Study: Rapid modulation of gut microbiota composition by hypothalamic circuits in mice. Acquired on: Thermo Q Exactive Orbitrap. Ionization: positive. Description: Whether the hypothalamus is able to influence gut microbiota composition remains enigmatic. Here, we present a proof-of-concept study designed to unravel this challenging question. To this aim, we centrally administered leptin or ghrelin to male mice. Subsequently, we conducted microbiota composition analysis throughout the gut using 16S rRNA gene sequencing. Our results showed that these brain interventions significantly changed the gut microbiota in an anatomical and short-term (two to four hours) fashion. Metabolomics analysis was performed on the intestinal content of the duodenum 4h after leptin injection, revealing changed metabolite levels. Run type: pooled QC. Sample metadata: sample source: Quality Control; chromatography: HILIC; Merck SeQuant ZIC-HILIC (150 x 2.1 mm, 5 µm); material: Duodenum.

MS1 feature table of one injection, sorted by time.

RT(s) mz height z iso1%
1246 172.1079 3.0e4 - -
1246 115.0502 2.9e4 - -
1246 127.0324 2.7e4 - -
1246 235.1187 2.6e4 - -
1246 182.1539 2.5e4 - -
1246 170.1288 2.5e4 - -
1249 118.0662 1.9e5 - -
1249 295.2264 3.4e4 - -
1252 121.0688 4.2e4 - -
1252 200.1393 2.9e4 - -
1252 134.1062 2.5e4 - -
1252 145.0971 2.5e4 - -
1252 226.1646 2.4e4 - -
1255 104.0706 1.1e6 - -
1255 94.0621 2.2e5 - -
1255 172.0967 3.1e4 - -
1255 115.0726 2.6e4 - -
1255 110.0571 2.5e4 - -
1255 225.1232 2.4e4 - -
1259 83.0804 1.3e5 - -
1262 134.0712 2.7e4 - -
1271 331.2830 2.6e4 - -
1275 83.0810 1.3e5 - -
1275 138.0549 3.5e4 - -
1275 222.1342 2.3e4 - -
1278 81.0648 3.0e4 - -
1278 91.0883 2.3e4 - -
1281 348.0698 3.0e4 - -
1284 144.9821 1.3e6 - -
1284 128.1070 9.9e4 - -
1284 662.5713 5.0e4 - -
1284 183.0877 3.7e4 - -
1284 147.9836 3.0e4 - -
1284 152.1182 2.8e4 - -
1284 195.0054 2.6e4 - -
1284 215.9797 2.5e4 - -
1284 441.3397 2.5e4 - -
1287 130.0974 2.8e4 - -
1287 420.3101 2.7e4 - -
1287 169.1335 2.3e4 - -
1287 158.0924 2.2e4 - -
1294 95.0573 2.7e4 - -
1297 123.0552 7.8e5 - -
1297 74.0601 7.7e5 - -
1297 118.0662 2.8e5 - -
1297 186.0761 2.7e4 - -
1297 206.1538 2.6e4 - -
1297 392.3152 2.5e4 - -
1297 152.0220 2.4e4 - -
1297 355.2834 2.4e4 - -
1297 154.0610 2.3e4 - -
1297 235.1188 2.2e4 - -
1300 144.9821 1.3e6 - -
1300 130.1591 7.8e5 - -
1300 141.1134 4.9e5 - -
1300 197.0008 3.5e5 - -
1300 114.0704 1.7e5 - -
1300 151.0965 1.4e5 - -
1300 200.9965 3.0e4 - -
1300 184.9330 2.5e4 - -
1300 353.2679 2.5e4 - -
1300 226.1548 2.3e4 - -
1300 208.1331 2.3e4 - -
1304 72.0809 7.7e5 1 5
1304 83.0395 1.1e5 - -
1304 95.0635 3.2e4 - -
1304 115.0502 2.9e4 - -
1304 369.2629 2.3e4 - -
1304 158.9219 2.2e4 - -
1307 83.0656 4.0e4 - -
1307 424.3049 2.5e4 - -
1310 639.5742 4.0e4 - -
1310 663.5736 2.8e4 - -
1310 202.1438 2.6e4 - -
1310 283.1033 2.5e4 - -
1310 251.1850 2.4e4 - -
1313 168.1230 1.4e5 - -
1313 83.0404 1.4e5 - -
1313 110.0600 9.6e4 - -
1313 81.0473 7.9e4 - -
1313 114.0336 5.7e4 - -
1313 149.0710 3.2e4 - -
1313 183.9651 3.0e4 - -
1313 112.0393 2.8e4 - -
1313 134.0712 2.6e4 - -
1313 326.3048 2.3e4 - -
1316 85.0760 2.5e4 - -
1319 92.0368 3.1e4 - -
1323 124.0393 2.7e4 - -
1323 121.0840 2.5e4 - -
1332 83.0803 1.2e5 - -
1332 257.9336 3.0e4 - -
1336 76.0393 5.7e5 - -
1336 145.0971 3.0e4 - -
1342 174.1348 4.3e4 - -
1342 250.9723 3.0e4 - -
1342 211.1076 3.0e4 - -
1342 173.0433 2.4e4 - -
1345 186.0873 2.8e4 - -
1345 134.9664 2.6e4 - -
1345 134.0712 2.4e4 - -
1348 174.9533 2.8e4 - -
1348 85.0607 2.5e4 - -
1348 156.1131 2.3e4 - -
1352 184.1081 2.8e4 - -
1352 227.1388 2.8e4 - -
1352 216.0064 2.3e4 - -
1352 129.1046 2.3e4 - -
1355 154.9901 5.1e4 - -
1355 223.9616 3.4e4 - -
1355 218.9809 3.2e4 - -
1355 441.3398 2.3e4 - -
1355 241.9613 2.3e4 - -
1358 114.0996 4.1e4 - -
1358 132.0032 3.3e4 - -
1358 182.1539 2.4e4 - -
1358 105.9534 2.4e4 - -
1361 191.9620 2.6e4 - -
1361 158.0924 2.3e4 - -
1361 308.2943 2.3e4 - -
1364 144.9821 1.2e6 - -
1364 79.9898 5.6e5 - -
1364 141.1134 5.0e5 - -
1364 97.0396 6.8e4 - -
1364 114.0728 6.6e4 - -
1364 636.5546 4.4e4 - -
1364 92.0592 2.6e4 - -
1371 184.9330 2.4e4 - -
1374 118.0662 1.7e5 - -
1374 125.9388 2.3e4 - -
1377 104.0706 9.6e5 - -
1377 74.0601 6.9e5 - -
1377 110.0600 1.0e5 - -
1377 192.0767 5.0e4 - -
1377 156.1019 3.1e4 - -
1377 164.0918 3.0e4 - -
1377 307.2820 2.9e4 - -
1377 169.1334 2.5e4 - -
1377 198.0041 2.4e4 - -
1377 295.2263 2.3e4 - -
1380 83.0402 1.2e5 - -
1380 231.1701 4.4e4 - -
1380 105.0698 4.1e4 - -
1380 183.1128 2.8e4 - -
1380 164.9205 2.7e4 - -
1380 251.1851 2.7e4 - -
1380 243.9414 2.7e4 - -
1384 134.0712 2.7e4 - -
1384 121.0720 2.3e4 - -
1384 165.1122 2.2e4 - -
1390 83.0580 3.2e5 - -
1390 83.0803 1.3e5 - -
1390 135.0028 7.4e4 - -
1390 131.1292 2.6e4 - -
1390 109.0717 2.4e4 - -
1393 123.0553 7.1e5 - -
1393 90.9766 1.4e5 - -
1393 175.9542 8.2e4 - -
1393 142.9385 5.0e4 - -
1393 89.0791 4.5e4 - -
1393 227.9255 3.8e4 - -
1393 149.0710 2.9e4 - -
1393 222.1343 2.7e4 - -
1393 163.1328 2.7e4 - -
1393 174.1489 2.7e4 - -
1393 123.9714 2.5e4 - -
1393 353.2681 2.4e4 - -
1400 142.9481 9.7e4 - -
1400 191.9282 2.4e4 - -
1403 76.0394 1.1e6 1 2
1403 114.0998 4.5e4 - -
1403 90.0521 4.1e4 - -
1403 90.0942 3.2e4 - -
1403 208.1331 2.4e4 - -
1406 114.0335 5.4e4 - -
1406 152.0221 2.6e4 - -
1406 266.8767 2.5e4 - -
1406 85.0607 2.4e4 - -
1412 83.0406 1.0e5 - -
1412 158.9640 6.9e4 - -
1416 83.0580 3.1e5 - -
1416 131.1204 3.2e4 - -
1416 202.1801 2.2e4 - -
1419 75.0917 4.2e4 - -
1419 230.1861 3.0e4 - -
1419 112.0393 2.9e4 - -
1419 195.1129 2.5e4 - -
1419 441.3396 2.4e4 - -
1422 131.5335 2.7e4 - -
1422 95.0573 2.5e4 - -
1425 138.1157 2.5e4 - -
1428 74.0601 6.7e5 - -
1428 172.0966 2.5e4 - -
1432 81.0476 7.1e4 - -
1432 227.1389 2.5e4 - -
1432 185.9889 2.4e4 - -
1432 186.1237 2.4e4 - -
1432 118.1225 2.3e4 - -
1438 181.0144 7.0e4 - -
1438 114.0341 5.9e4 - -
